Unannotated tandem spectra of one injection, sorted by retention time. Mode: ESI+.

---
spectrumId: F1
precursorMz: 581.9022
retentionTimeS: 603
mz_values: [133.087,144.076,177.112,221.135,225.254,232.126,283.265,289.158,377.212,540.351,540.853]
intensity_values: [931,718,999,376,292,363,725,292,349,320,506]

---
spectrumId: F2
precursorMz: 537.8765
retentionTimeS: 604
mz_values: [89.062,124.080,131.069,133.085,134.089,144.076,146.094,155.097,166.087,177.109,178.114,188.102,221.137,289.159,331.171,333.188,375.196,377.212,481.259,507.278,525.283,526.289]
intensity_values: [131,230,154,985,95,471,104,115,373,999,125,177,256,256,102,187,111,96,132,107,265,92]

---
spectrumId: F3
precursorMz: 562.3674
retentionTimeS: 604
mz_values: [144.076,559.416,560.419,562.365]
intensity_values: [45,999,927,498]

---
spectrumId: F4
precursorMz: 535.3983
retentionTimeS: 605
mz_values: [102.069,111.074,124.078,133.086,144.075,146.090,155.096,166.089,177.111,178.114,221.136,265.159,283.171,287.139,289.159,333.186,375.193,377.212,437.234,481.259,525.292,526.292]
intensity_values: [178,85,94,999,391,103,208,262,753,129,289,128,87,81,254,217,96,103,128,222,241,140]

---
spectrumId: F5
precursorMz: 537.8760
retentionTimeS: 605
mz_values: [133.085,144.073,155.096,166.087,177.110,178.112,188.103,221.134,283.173,283.262,289.163,309.191,311.300,333.186,377.218,391.183,481.257,525.286,526.283]
intensity_values: [999,520,140,424,450,189,315,155,108,165,444,141,110,200,219,108,167,182,108]

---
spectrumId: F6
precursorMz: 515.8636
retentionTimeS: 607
mz_values: [102.067,133.086,144.075,166.087,177.111,188.102,221.137,261.123,289.160,331.177,333.185,377.206,419.219,463.253,481.260]
intensity_values: [228,999,368,416,767,237,299,253,287,199,237,203,204,185,229]

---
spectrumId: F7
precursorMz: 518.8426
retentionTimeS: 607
mz_values: [133.087,177.109,515.391,516.393,518.843]
intensity_values: [44,41,150,999,563]

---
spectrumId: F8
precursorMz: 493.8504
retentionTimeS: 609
mz_values: [133.086,144.076,146.095,166.087,177.111,188.103,217.098,221.137,283.262,289.159,375.198,419.227,435.230,437.229,463.241,481.259]
intensity_values: [732,347,136,153,999,210,135,267,618,189,148,146,145,145,150,555]

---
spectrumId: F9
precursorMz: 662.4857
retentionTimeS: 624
mz_values: [627.392,659.461,660.471,662.486]
intensity_values: [37,59,31,999]

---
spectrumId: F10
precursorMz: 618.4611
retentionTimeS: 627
mz_values: [615.438,616.444,618.462]
intensity_values: [104,55,999]

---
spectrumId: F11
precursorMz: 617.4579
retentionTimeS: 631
mz_values: [615.441,617.458]
intensity_values: [167,999]

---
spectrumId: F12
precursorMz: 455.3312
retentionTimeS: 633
mz_values: [269.246,270.250,455.331]
intensity_values: [54,34,999]

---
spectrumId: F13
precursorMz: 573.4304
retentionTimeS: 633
mz_values: [571.417,573.430]
intensity_values: [115,999]

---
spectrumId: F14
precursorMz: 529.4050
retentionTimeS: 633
mz_values: [527.388,529.404]
intensity_values: [139,999]

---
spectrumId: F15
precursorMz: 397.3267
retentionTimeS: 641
mz_values: [311.291,352.394,382.402,397.327]
intensity_values: [62,105,46,999]

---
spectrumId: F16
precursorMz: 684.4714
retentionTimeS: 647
mz_values: [133.084,144.076,166.087,177.110,377.207,421.225]
intensity_values: [999,780,749,977,700,504]

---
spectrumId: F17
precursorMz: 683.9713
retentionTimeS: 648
mz_values: [133.085,144.076,166.087,177.110,210.116,221.135,311.296,421.235,613.337]
intensity_values: [999,805,919,946,323,368,366,450,323]

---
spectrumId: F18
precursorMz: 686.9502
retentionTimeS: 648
mz_values: [144.074,177.111,188.104,221.131,377.210,421.235,686.948]
intensity_values: [159,87,99,55,102,69,999]

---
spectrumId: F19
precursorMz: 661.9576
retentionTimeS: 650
mz_values: [133.086,134.088,144.076,166.089,177.110,289.171,375.193,659.471]
intensity_values: [681,207,422,454,999,233,238,745]

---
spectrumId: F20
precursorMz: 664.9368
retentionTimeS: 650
mz_values: [133.086,144.077,166.088,177.110,188.106,221.135,232.124,499.351,664.938]
intensity_values: [45,67,69,53,74,69,52,51,999]

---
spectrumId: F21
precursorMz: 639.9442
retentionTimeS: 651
mz_values: [117.095,133.085,144.076,166.090,177.112,178.117,188.101,309.185,377.215,421.236]
intensity_values: [326,967,999,615,676,384,453,401,488,407]

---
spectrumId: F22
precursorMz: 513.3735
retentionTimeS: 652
mz_values: [511.385,513.375]
intensity_values: [41,999]

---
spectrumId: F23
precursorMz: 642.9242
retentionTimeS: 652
mz_values: [133.088,134.088,144.078,177.111,333.189,419.229,557.399,642.922]
intensity_values: [73,49,89,64,59,52,48,999]

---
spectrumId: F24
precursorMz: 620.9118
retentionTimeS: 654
mz_values: [133.085,144.077,177.110,188.101,255.229,333.186,421.248,613.330,620.911]
intensity_values: [101,82,89,57,42,41,65,56,999]

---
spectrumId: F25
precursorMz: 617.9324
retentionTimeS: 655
mz_values: [133.087,144.075,166.088,177.112,188.100,221.134,333.189,377.219,615.440]
intensity_values: [974,810,538,844,544,739,380,507,999]

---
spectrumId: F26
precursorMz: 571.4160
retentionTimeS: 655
mz_values: [569.385,571.417]
intensity_values: [42,999]

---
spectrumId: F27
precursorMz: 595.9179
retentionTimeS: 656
mz_values: [133.086,144.076,145.076,166.088,177.110,188.102,221.139,232.128,311.295,377.213,419.215,421.238,479.244]
intensity_values: [739,369,379,446,999,364,402,243,312,385,220,367,268]

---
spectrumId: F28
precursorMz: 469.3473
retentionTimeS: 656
mz_values: [188.128,283.264,469.346]
intensity_values: [73,50,999]

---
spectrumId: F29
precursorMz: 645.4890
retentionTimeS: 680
mz_values: [177.112,645.490]
intensity_values: [59,999]

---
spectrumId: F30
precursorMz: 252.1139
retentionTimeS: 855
mz_values: [119.076,120.082,130.064,131.072,132.080,133.090,134.096,143.074,144.078,145.088,146.060,146.094,147.102,158.095,159.102,160.111,161.116,176.142,177.146,184.050,212.079,252.114]
intensity_values: [134,65,46,80,57,190,254,84,122,98,46,227,53,119,71,145,80,999,95,149,108,834]

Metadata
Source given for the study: Homo sapiens
MS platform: maXis
Preparation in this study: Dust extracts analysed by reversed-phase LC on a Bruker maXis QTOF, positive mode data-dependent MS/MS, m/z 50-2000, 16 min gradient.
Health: no asthma
Material: child mattress dust
Project: Mattress Dust
